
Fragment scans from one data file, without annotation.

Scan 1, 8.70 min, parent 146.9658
61.9880|999; 117.9186|32

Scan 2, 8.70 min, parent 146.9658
61.9880|999

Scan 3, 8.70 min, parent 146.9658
61.9879|999

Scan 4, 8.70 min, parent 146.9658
61.9880|999

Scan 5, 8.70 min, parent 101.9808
101.9809|999

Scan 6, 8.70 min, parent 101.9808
61.9880|999; 99.9259|525

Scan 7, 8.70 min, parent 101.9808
61.9879|999

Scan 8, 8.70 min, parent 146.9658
61.9880|999

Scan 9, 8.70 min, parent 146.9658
61.9879|999

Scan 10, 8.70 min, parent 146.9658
61.9879|999

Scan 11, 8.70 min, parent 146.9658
61.9880|999; 117.9186|30

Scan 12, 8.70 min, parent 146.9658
61.9879|999

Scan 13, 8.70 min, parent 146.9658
61.9879|999

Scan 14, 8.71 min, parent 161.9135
160.9182|255; 161.9134|999

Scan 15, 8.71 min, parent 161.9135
61.9879|58; 100.9259|21; 115.9207|999; 161.9137|283

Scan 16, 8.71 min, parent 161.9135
61.9879|70; 115.9205|999; 161.9133|257

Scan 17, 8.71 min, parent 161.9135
61.9879|48; 100.9259|58; 115.9207|999; 161.9136|261

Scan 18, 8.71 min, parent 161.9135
61.9879|45; 115.9207|999; 161.9137|276

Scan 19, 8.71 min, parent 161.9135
115.9208|999; 161.9137|259

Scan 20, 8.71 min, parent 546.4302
69.0699|31; 81.0698|89; 93.0698|23; 95.0854|84; 107.0854|36
109.1011|77; 121.1011|42; 123.1167|50; 135.1167|45; 137.1325|26
149.1325|53; 150.0549|999; 163.1480|32; 177.1636|24; 190.0861|78
191.1792|25; 528.4195|35; 546.4300|986

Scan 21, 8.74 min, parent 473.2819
473.2821|999

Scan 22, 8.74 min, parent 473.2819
472.9769|63; 473.2823|999

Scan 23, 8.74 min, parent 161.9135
61.9879|45; 100.9259|41; 115.9207|999; 161.9137|269

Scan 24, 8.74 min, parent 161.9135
61.9879|65; 115.9206|999; 161.9134|265

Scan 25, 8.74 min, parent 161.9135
61.9879|62; 115.9207|999; 161.9135|276

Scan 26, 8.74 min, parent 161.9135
61.9879|41; 115.9206|999; 161.9134|262

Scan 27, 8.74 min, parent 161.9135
115.9208|999; 161.9138|260

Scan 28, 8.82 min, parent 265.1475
96.9601|260; 265.1478|999

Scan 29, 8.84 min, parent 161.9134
61.9878|48; 100.9258|41; 115.9207|999; 161.9136|268

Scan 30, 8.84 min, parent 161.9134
61.9880|60; 115.9206|999; 161.9135|256

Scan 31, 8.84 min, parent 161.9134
61.9879|64; 115.9206|999; 161.9133|268

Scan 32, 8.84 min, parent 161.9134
61.9878|37; 115.9207|999; 161.9136|265

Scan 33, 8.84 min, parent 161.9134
115.9207|999; 161.9137|269

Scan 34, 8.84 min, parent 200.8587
99.9259|434; 115.9209|60; 116.9210|104; 200.8592|999

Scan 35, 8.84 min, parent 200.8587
99.9258|331; 115.9206|79; 116.9208|113; 180.9904|44; 200.8591|999

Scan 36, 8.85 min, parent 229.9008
198.8644|57; 200.8588|523; 201.8589|101; 226.9089|67; 227.9062|47
229.9008|999

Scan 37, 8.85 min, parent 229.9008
61.9880|32; 115.9207|999; 116.9285|35; 132.9233|28; 144.9234|397
200.8510|24; 217.9007|72

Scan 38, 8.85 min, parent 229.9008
61.9879|36; 115.9208|999; 116.9286|35; 132.9235|28; 144.9236|417
217.9010|78

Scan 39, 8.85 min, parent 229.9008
61.9879|33; 115.9206|999; 116.9283|37; 144.9232|394; 217.9005|70

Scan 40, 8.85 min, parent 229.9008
61.9880|40; 115.9208|999; 116.9286|32; 144.9235|386; 217.9010|70

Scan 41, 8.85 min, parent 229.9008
61.9879|61; 115.9208|999; 144.9236|422; 217.9008|78

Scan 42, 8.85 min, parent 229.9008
115.9208|999; 144.9236|421; 217.9012|75

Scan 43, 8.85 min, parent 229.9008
115.9208|999; 144.9236|398; 217.9009|70

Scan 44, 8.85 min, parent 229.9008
115.9208|999; 144.9236|406; 217.9011|75

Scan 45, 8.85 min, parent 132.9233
130.9288|42; 132.9234|999

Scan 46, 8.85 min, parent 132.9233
115.9207|999; 132.9233|91

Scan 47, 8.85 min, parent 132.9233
115.9207|999; 132.9233|96

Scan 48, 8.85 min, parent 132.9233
115.9207|999; 132.9234|95

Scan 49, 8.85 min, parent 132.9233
115.9207|999; 132.9234|95

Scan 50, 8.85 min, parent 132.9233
115.9207|999; 132.9233|91

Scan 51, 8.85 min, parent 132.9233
115.9207|999; 132.9234|92

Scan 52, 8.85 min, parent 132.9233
115.9207|999; 132.9234|93

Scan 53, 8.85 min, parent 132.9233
115.9205|999; 132.9231|94

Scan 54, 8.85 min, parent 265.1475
198.8640|104; 200.8586|999; 201.8586|228; 265.1475|445

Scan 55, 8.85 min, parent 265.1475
96.9600|251; 265.1478|999

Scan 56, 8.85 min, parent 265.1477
96.9601|259; 265.1480|999

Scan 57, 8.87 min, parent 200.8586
99.9258|446; 115.9207|61; 116.9208|108; 180.9903|16; 200.8589|999

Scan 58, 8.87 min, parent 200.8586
99.9257|353; 115.9206|79; 116.9208|116; 180.9903|43; 200.8591|999

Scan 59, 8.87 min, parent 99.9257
99.9257|999

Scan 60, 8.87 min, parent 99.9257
99.9258|999

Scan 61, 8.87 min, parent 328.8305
97.9312|37; 98.9390|26; 99.9257|831; 100.9258|95; 100.9335|542
101.9240|25; 101.9336|62; 132.9233|193; 133.9234|23; 142.9288|47
144.9233|999; 145.9234|114; 146.9217|30; 181.9397|25; 183.9340|471
184.9339|56; 199.9290|83; 229.9006|125; 312.8357|186; 313.8357|39
328.8305|58

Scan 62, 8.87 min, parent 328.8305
99.9258|966; 115.9207|999; 116.9285|909; 144.9234|262; 160.9183|205
199.8508|233

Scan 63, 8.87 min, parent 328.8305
99.9257|871; 115.9207|999; 116.9286|914; 144.9235|255; 199.8510|232
